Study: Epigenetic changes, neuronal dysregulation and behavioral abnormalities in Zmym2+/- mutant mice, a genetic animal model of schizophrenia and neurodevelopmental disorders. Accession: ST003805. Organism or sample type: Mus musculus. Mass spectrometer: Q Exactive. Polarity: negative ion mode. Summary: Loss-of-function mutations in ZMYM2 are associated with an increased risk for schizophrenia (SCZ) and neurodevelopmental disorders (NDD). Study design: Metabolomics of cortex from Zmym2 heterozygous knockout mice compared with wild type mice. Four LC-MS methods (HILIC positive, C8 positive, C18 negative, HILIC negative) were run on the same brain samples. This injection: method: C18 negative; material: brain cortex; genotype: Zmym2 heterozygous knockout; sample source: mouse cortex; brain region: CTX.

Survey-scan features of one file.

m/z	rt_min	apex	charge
117.929	8.64	1.1e6	-
98.956	8.64	6.1e5	-
140.986	8.64	5.8e5	-
88.988	8.64	5.2e5	-
121.999	8.64	3.2e5	-
122.976	8.65	9.5e5	-
118.918	8.67	9.1e5	-
112.985	8.68	1.1e6	-
117.929	8.69	9.8e5	-
112.985	8.70	1.2e6	-
98.956	8.70	6.3e5	-
112.985	8.71	1.2e6	1
129.976	8.71	6.1e5	-
88.988	8.71	5.6e5	-
243.160	8.72	2.0e6	1
118.918	8.72	9.8e5	-
140.986	8.72	5.5e5	-
122.976	8.73	9.3e5	-
122.976	8.75	1.0e6	1
118.918	8.75	1.0e6	-
140.986	8.75	5.6e5	-
117.929	8.75	1.1e6	-
98.956	8.77	5.5e5	-
140.986	8.78	5.4e5	-
88.988	8.78	5.2e5	-
188.912	8.78	3.2e5	-
112.986	8.79	1.2e6	-
138.970	8.79	3.8e5	-
146.962	8.79	3.0e5	-
118.918	8.79	1.0e6	-
98.956	8.80	5.6e5	-
481.041	8.80	8.9e5	1
112.985	8.82	1.1e6	-
151.015	8.82	4.1e5	-
96.969	8.83	3.3e5	-
112.985	8.84	1.2e6	-
118.918	8.84	1.1e6	-
98.956	8.85	5.6e5	-
118.918	8.87	1.0e6	-
270.207	8.89	5.3e5	1
140.986	8.90	5.0e5	-
112.985	8.91	1.2e6	-
118.918	8.91	1.0e6	-
138.970	8.92	3.6e5	-
112.985	8.95	1.2e6	-
98.956	8.95	5.8e5	-
140.986	8.95	5.1e5	-
88.988	8.95	5.0e5	-
112.985	8.97	1.2e6	-
118.918	8.98	1.2e6	-
96.969	8.98	3.4e5	-
118.927	8.98	3.1e5	-
140.986	9.01	5.2e5	-
88.988	9.01	4.5e5	-
98.956	9.01	5.3e5	-
88.988	9.03	4.7e5	-
112.985	9.04	1.1e6	-
121.999	9.04	3.4e5	-
98.956	9.05	5.0e5	-
122.976	9.06	9.5e5	-
229.180	9.06	5.4e5	1
140.986	9.07	5.1e5	-
112.985	9.08	1.1e6	-
140.986	9.08	4.8e5	-
98.956	9.09	5.4e5	-
325.201	9.11	1.3e6	1
118.918	9.12	1.2e6	-
112.985	9.12	1.2e6	-
122.976	9.12	9.4e5	-
89.024	9.13	1.1e6	-
88.988	9.19	4.8e5	-
118.918	9.20	1.3e6	-
112.985	9.20	1.2e6	-
122.976	9.22	8.8e5	-
140.986	9.24	4.8e5	-
112.985	9.24	1.1e6	1
98.956	9.26	5.0e5	-
525.136	9.26	3.2e5	1
122.976	9.27	9.1e5	-
140.986	9.27	4.8e5	-
88.988	9.27	4.8e5	-
118.927	9.27	3.9e5	-
117.019	9.27	3.5e5	-
118.918	9.27	1.4e6	-
329.196	9.29	3.0e5	1
112.986	9.33	1.2e6	-
293.175	9.33	1.2e6	1
122.976	9.33	9.4e5	-
140.986	9.33	5.0e5	-
152.986	9.33	3.6e5	-
236.105	9.33	3.0e5	-
140.986	9.36	4.3e5	-
96.969	9.36	3.0e5	-
138.970	9.36	3.7e5	-
122.976	9.38	8.9e5	-
98.956	9.38	5.0e5	-
140.986	9.38	4.8e5	-
88.988	9.38	4.0e5	-
112.985	9.40	1.2e6	-
140.986	9.40	4.6e5	-
88.988	9.40	4.3e5	-
118.918	9.40	1.4e6	-
150.962	9.40	3.1e5	-
257.175	9.43	2.0e6	1
118.927	9.45	4.1e5	-
112.985	9.45	1.1e6	-
122.976	9.45	9.1e5	-
140.986	9.45	4.7e5	-
88.988	9.46	4.2e5	-
121.999	9.46	3.8e5	-
122.976	9.47	9.2e5	-
118.918	9.49	1.4e6	-
89.024	9.49	1.0e6	-
140.986	9.51	4.7e5	-
112.985	9.52	1.1e6	1
118.918	9.53	1.5e6	-
122.976	9.53	9.2e5	-
140.986	9.53	5.3e5	-
88.988	9.53	4.2e5	-
118.918	9.54	1.6e6	-
112.985	9.54	1.1e6	-
118.927	9.54	5.0e5	-
98.956	9.55	5.0e5	-
134.894	9.56	4.0e5	-
329.196	9.56	3.5e5	1
118.927	9.59	4.6e5	-
309.170	9.60	1.3e6	-
89.024	9.61	1.0e6	-
140.986	9.61	4.5e5	-
150.962	9.62	3.1e5	-
118.927	9.62	4.8e5	-
98.956	9.64	4.8e5	-
112.985	9.65	1.1e6	-
213.078	9.65	6.6e5	-
121.999	9.65	3.8e5	-
140.986	9.65	4.6e5	-
122.976	9.66	9.0e5	-
118.927	9.66	4.9e5	-
118.918	9.70	1.5e6	-
140.986	9.70	4.4e5	-
329.212	9.72	7.5e5	1
233.118	9.72	4.8e5	1
189.128	9.72	4.3e5	1
415.209	9.72	4.1e5	1
121.999	9.72	3.6e5	-
112.985	9.73	1.0e6	-
122.976	9.73	9.4e5	-
140.986	9.74	4.7e5	-
112.985	9.76	1.0e6	-
118.927	9.76	5.4e5	-
150.962	9.76	3.0e5	-
140.986	9.77	4.3e5	-
112.985	9.79	1.0e6	-
121.999	9.79	3.6e5	-
140.986	9.80	4.2e5	-
112.985	9.81	9.5e5	-
243.196	9.82	2.2e6	1
122.976	9.83	8.7e5	-
121.999	9.84	3.5e5	-
118.927	9.85	5.6e5	-
239.128	9.85	4.7e5	1
140.986	9.85	4.3e5	-
116.931	9.86	4.3e5	-
195.139	9.86	4.1e5	1
121.999	9.86	3.7e5	-
122.976	9.88	9.1e5	1
287.222	9.88	4.9e5	1
112.985	9.89	1.1e6	-
140.986	9.89	4.4e5	-
98.956	9.89	4.9e5	-
112.985	9.91	1.1e6	-
118.927	9.92	5.8e5	-
122.976	9.93	9.1e5	-
343.212	9.94	1.6e6	1
121.999	9.94	4.1e5	-
140.986	9.95	4.3e5	-
112.985	9.96	1.1e6	-
415.317	9.97	5.0e5	1
118.927	9.98	5.9e5	-
122.976	9.99	8.9e5	-
118.918	10.01	1.7e6	-
118.927	10.01	6.2e5	-
140.986	10.02	4.3e5	-
112.985	10.03	1.1e6	-
118.927	10.04	5.6e5	-
112.985	10.05	1.0e6	-
118.927	10.06	6.6e5	-
89.024	10.06	9.6e5	-
194.082	10.09	2.2e6	1
241.180	10.09	3.6e5	1
118.918	10.09	1.7e6	-
112.985	10.09	1.0e6	1
89.024	10.09	9.4e5	-
140.986	10.09	4.5e5	-
122.976	10.11	9.7e5	-
112.985	10.12	1.1e6	-
243.899	10.12	1.6e6	-
188.971	10.12	7.2e5	-
134.894	10.12	5.7e5	-
245.894	10.12	5.1e5	-
140.986	10.12	4.4e5	-
121.999	10.12	4.4e5	-
118.927	10.13	6.2e5	-
271.191	10.14	2.5e6	1
122.976	10.17	9.4e5	-
112.985	10.18	1.0e6	-
122.976	10.19	8.2e5	-
118.927	10.19	6.2e5	-
512.298	10.22	1.0e6	1
121.999	10.22	4.1e5	-
255.196	10.23	3.1e5	-
122.976	10.23	9.0e5	-
140.986	10.23	4.2e5	-
393.249	10.25	3.8e5	1
121.999	10.26	4.6e5	-
112.985	10.26	1.1e6	-
122.976	10.26	9.0e5	-
118.927	10.28	6.6e5	1
89.024	10.29	9.3e5	-
98.956	10.29	4.4e5	-
266.103	10.30	1.2e6	1
118.927	10.31	6.5e5	-
140.986	10.34	3.8e5	-
118.918	10.35	1.9e6	-
89.024	10.36	9.1e5	-
118.927	10.36	6.9e5	-
202.941	10.36	3.9e5	-
140.986	10.37	3.9e5	-
112.985	10.38	1.1e6	-
118.927	10.38	6.4e5	-
112.985	10.39	9.6e5	-
538.314	10.40	5.0e5	1
112.985	10.41	1.0e6	-
122.976	10.41	9.0e5	-
118.927	10.41	6.6e5	1
263.165	10.44	4.2e5	1
112.985	10.48	9.8e5	-
118.927	10.48	7.2e5	-
98.956	10.48	4.2e5	-
140.986	10.48	3.9e5	-
118.927	10.52	6.8e5	-
89.024	10.52	8.7e5	-
122.976	10.54	8.7e5	-
538.314	10.55	2.9e5	1
140.986	10.55	4.1e5	-
118.927	10.56	7.0e5	-
112.985	10.56	9.6e5	-
122.976	10.56	8.4e5	-
140.986	10.57	3.6e5	-
257.212	10.58	6.7e5	1
450.262	10.58	8.4e5	1
279.196	10.59	2.4e6	1
112.985	10.59	8.9e5	-
485.144	10.60	6.9e5	1
140.986	10.62	3.8e5	-
112.985	10.62	1.0e6	-
118.927	10.62	7.3e5	-
89.024	10.62	8.3e5	-
538.314	10.64	2.0e6	1
122.976	10.64	9.2e5	-
121.999	10.64	5.0e5	1
118.918	10.64	1.8e6	-
122.976	10.66	8.9e5	-
118.927	10.66	6.8e5	-
118.927	10.70	6.6e5	-
315.253	10.71	1.1e6	1
89.024	10.71	8.5e5	-
122.976	10.72	9.2e5	-
118.927	10.72	7.2e5	-
112.985	10.72	9.9e5	-
121.999	10.75	4.9e5	-
112.985	10.77	1.1e6	-
118.927	10.77	7.3e5	-
122.976	10.78	8.8e5	1
538.314	10.79	8.2e5	-
140.986	10.79	3.6e5	-
89.024	10.83	8.3e5	-
118.927	10.83	7.0e5	-
285.207	10.83	1.7e6	1
122.976	10.84	9.1e5	-
100.933	10.85	4.8e5	-
121.999	10.85	5.4e5	-
255.196	10.85	3.7e5	1
118.918	10.86	2.1e6	-
112.985	10.86	1.0e6	-
140.986	10.86	3.8e5	-
201.906	10.86	3.6e5	-
112.985	10.87	1.0e6	-
592.264	10.88	6.9e5	1
564.329	10.88	4.5e5	1
171.139	10.88	3.3e5	1
89.024	10.89	8.1e5	-
624.202	10.89	5.9e5	1
112.985	10.89	8.1e5	-
526.313	10.90	2.9e5	1
315.253	10.90	4.9e5	1
600.202	10.90	3.4e5	1
277.180	10.91	2.2e6	1
568.265	10.91	3.9e5	1
629.319	10.93	3.5e5	1
114.934	10.94	1.7e6	-
89.024	10.94	8.1e5	-
118.927	10.94	7.5e5	-
656.317	10.95	4.0e5	1
122.976	10.95	9.3e5	-
605.319	10.95	6.4e5	1
660.259	10.95	4.2e5	1
279.160	10.95	3.5e5	1
89.024	10.98	8.3e5	-
122.976	10.98	8.2e5	-
315.253	10.99	1.1e6	1
118.927	10.99	7.4e5	-
140.986	10.99	3.4e5	-
140.986	11.03	3.3e5	-
318.011	11.03	3.8e5	2
476.277	11.06	1.0e6	1
122.976	11.06	8.9e5	-
644.226	11.06	4.7e5	1
664.194	11.06	4.6e5	1
660.251	11.06	4.6e5	1
582.235	11.06	3.4e5	1
609.254	11.07	1.2e6	1
140.986	11.07	4.0e5	-
114.934	11.07	1.8e6	-
622.244	11.07	1.2e6	1
89.024	11.07	8.6e5	-
134.894	11.07	5.3e5	-
114.934	11.09	1.6e6	-
598.244	11.09	5.2e5	1
568.264	11.10	1.5e6	1
600.202	11.10	1.4e6	1
585.254	11.10	5.0e5	1
636.253	11.10	3.1e5	1
684.259	11.11	5.9e5	-
602.300	11.11	3.1e5	1
564.329	11.11	1.7e6	1
626.345	11.11	3.1e5	1
629.319	11.12	8.7e5	1
680.317	11.12	4.6e5	1
664.291	11.12	3.3e5	1
118.927	11.14	7.3e5	-
656.317	11.14	7.1e5	1
640.291	11.14	4.9e5	1
602.344	11.14	4.4e5	1
605.319	11.15	1.3e6	1
660.259	11.15	8.7e5	1
578.300	11.15	5.0e5	1
528.308	11.15	4.5e5	1
122.976	11.16	9.2e5	-
428.873	11.17	2.8e6	1
474.878	11.17	2.4e6	1
318.904	11.17	1.9e6	1
432.867	11.17	9.5e5	1
491.868	11.17	5.1e5	1
282.927	11.17	3.7e5	-
426.876	11.17	1.5e6	1
316.907	11.17	1.4e6	1
472.881	11.17	1.2e6	1
478.872	11.17	8.5e5	1
464.849	11.17	4.6e5	1
280.930	11.17	4.1e5	-
118.918	11.18	2.3e6	-
118.927	11.18	7.8e5	-
122.976	11.18	8.9e5	-
112.985	11.21	9.8e5	-
122.976	11.21	8.3e5	-
271.227	11.22	6.3e5	1
291.160	11.23	1.5e6	1
371.243	11.23	6.2e5	1
277.144	11.27	4.8e5	1
118.927	11.28	7.8e5	-
122.976	11.29	9.4e5	-
89.024	11.29	7.8e5	-
557.319	11.30	2.7e6	1
554.345	11.30	1.0e6	-
530.301	11.30	9.8e5	1
592.291	11.30	8.8e5	1
584.319	11.30	4.1e5	1
612.259	11.31	1.8e6	1
608.316	11.31	1.3e6	1
480.308	11.31	9.3e5	1
271.227	11.33	1.3e6	1
140.986	11.33	3.5e5	-
118.918	11.35	1.9e6	-
118.927	11.35	7.3e5	-
121.999	11.35	5.7e5	-
313.180	11.36	5.7e5	1
114.934	11.37	1.8e6	-
140.986	11.38	3.1e5	-
271.992	11.38	2.0e6	1
118.927	11.38	8.2e5	-
89.024	11.38	7.7e5	-
112.985	11.40	9.5e5	1
89.024	11.40	7.6e5	-
526.292	11.40	6.0e5	1
227.007	11.42	8.8e5	1
460.282	11.43	3.0e5	1
89.024	11.44	7.2e5	-
156.996	11.44	3.1e5	-
112.986	11.44	9.8e5	-
